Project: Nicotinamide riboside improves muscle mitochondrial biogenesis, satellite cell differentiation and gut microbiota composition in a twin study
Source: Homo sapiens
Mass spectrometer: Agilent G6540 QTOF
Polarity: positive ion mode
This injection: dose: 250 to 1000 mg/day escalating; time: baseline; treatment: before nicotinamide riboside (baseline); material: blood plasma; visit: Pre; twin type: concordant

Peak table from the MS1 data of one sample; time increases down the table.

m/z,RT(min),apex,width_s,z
923.011,4.18,4.5e2,34,-
354.338,4.18,4.0e2,4,-
336.312,4.19,9.0e2,15,-
679.511,4.19,8.1e2,20,-
242.223,4.19,7.1e2,8,-
724.506,4.19,6.6e2,4,-
381.337,4.19,5.5e2,5,-
382.377,4.19,5.1e2,4,-
62.060,4.20,8.5e2,2,-
276.196,4.20,7.1e2,29,-
312.327,4.20,6.9e2,5,-
199.127,4.20,6.1e2,13,-
199.181,4.20,5.1e2,4,-
213.197,4.21,6.2e2,4,-
453.348,4.21,3.9e2,13,-
537.534,4.22,1.1e3,19,-
174.124,4.22,1.0e3,6,-
210.049,4.22,8.1e2,2,-
184.143,4.22,6.1e2,9,-
203.063,4.22,3.8e2,5,-
131.049,4.23,2.2e3,4,-
258.108,4.23,1.6e3,3,-
246.108,4.23,1.5e3,3,-
226.024,4.23,6.6e2,3,-
496.342,4.23,6.5e2,9,-
266.106,4.23,5.8e2,10,-
149.060,4.24,2.0e3,4,-
103.053,4.24,1.1e3,4,-
126.066,4.24,6.1e2,4,-
155.118,4.24,6.0e2,16,-
199.130,4.24,5.8e2,4,-
123.054,4.24,5.3e2,6,-
628.504,4.24,4.9e2,5,-
364.142,4.24,3.9e2,10,-
828.536,4.25,8.5e2,4,-
210.160,4.25,8.3e2,11,-
114.064,4.25,7.0e2,5,-
680.514,4.25,5.3e2,11,-
89.059,4.25,4.9e2,7,-
243.134,4.25,4.5e2,9,-
239.149,4.26,1.2e3,15,-
224.128,4.26,9.9e2,12,-
322.283,4.26,6.3e2,8,-
402.098,4.26,5.2e2,13,-
142.098,4.26,4.8e2,7,-
392.246,4.26,4.7e2,9,-
228.196,4.27,2.0e3,34,-
384.347,4.27,1.1e3,18,-
312.228,4.27,6.0e2,2,-
707.488,4.27,4.7e2,5,-
143.118,4.29,1.0e3,24,-
244.192,4.29,1.0e3,23,-
453.341,4.29,4.4e2,12,-
141.065,4.29,4.0e2,10,-
565.566,4.30,7.1e2,11,-
114.056,4.31,1.1e3,13,-
299.137,4.31,7.5e2,6,-
222.113,4.31,6.3e2,23,-
172.098,4.32,1.9e3,4,-
337.142,4.32,1.8e3,11,1
394.165,4.32,1.1e3,4,-
428.336,4.32,9.0e2,14,-
202.118,4.32,8.5e2,6,-
202.178,4.32,6.1e2,4,-
495.236,4.32,5.9e2,4,-
309.227,4.32,4.5e2,10,-
794.548,4.33,1.0e3,5,1
408.180,4.33,7.1e2,6,-
469.435,4.33,4.6e2,7,-
212.145,4.34,1.1e3,37,-
295.211,4.34,5.9e2,28,-
197.128,4.34,5.3e2,23,-
435.179,4.34,5.3e2,5,-
211.143,4.34,5.2e2,5,-
170.061,4.35,1.4e3,4,-
375.098,4.35,1.3e3,5,-
265.034,4.35,1.0e3,4,-
359.124,4.35,8.5e2,7,-
156.113,4.35,8.2e2,4,-
392.287,4.35,6.6e2,22,-
350.113,4.35,5.5e2,5,-
218.094,4.35,5.1e2,3,-
309.295,4.35,4.6e2,18,-
208.135,4.35,4.0e2,5,-
300.202,4.35,4.0e2,11,-
347.316,4.35,3.8e2,5,-
144.081,4.36,2.4e3,4,-
249.062,4.36,2.4e3,4,-
143.073,4.36,2.3e3,3,-
130.065,4.36,2.2e3,4,-
118.065,4.36,2.2e3,4,-
409.189,4.36,1.9e3,2,1
115.055,4.36,1.4e3,3,-
196.023,4.36,1.1e3,3,-
117.058,4.36,1.1e3,4,-
142.065,4.36,1.0e3,3,-
249.135,4.36,9.2e2,4,-
227.080,4.36,8.4e2,4,-
432.119,4.36,8.0e2,4,-
473.136,4.36,5.7e2,6,-
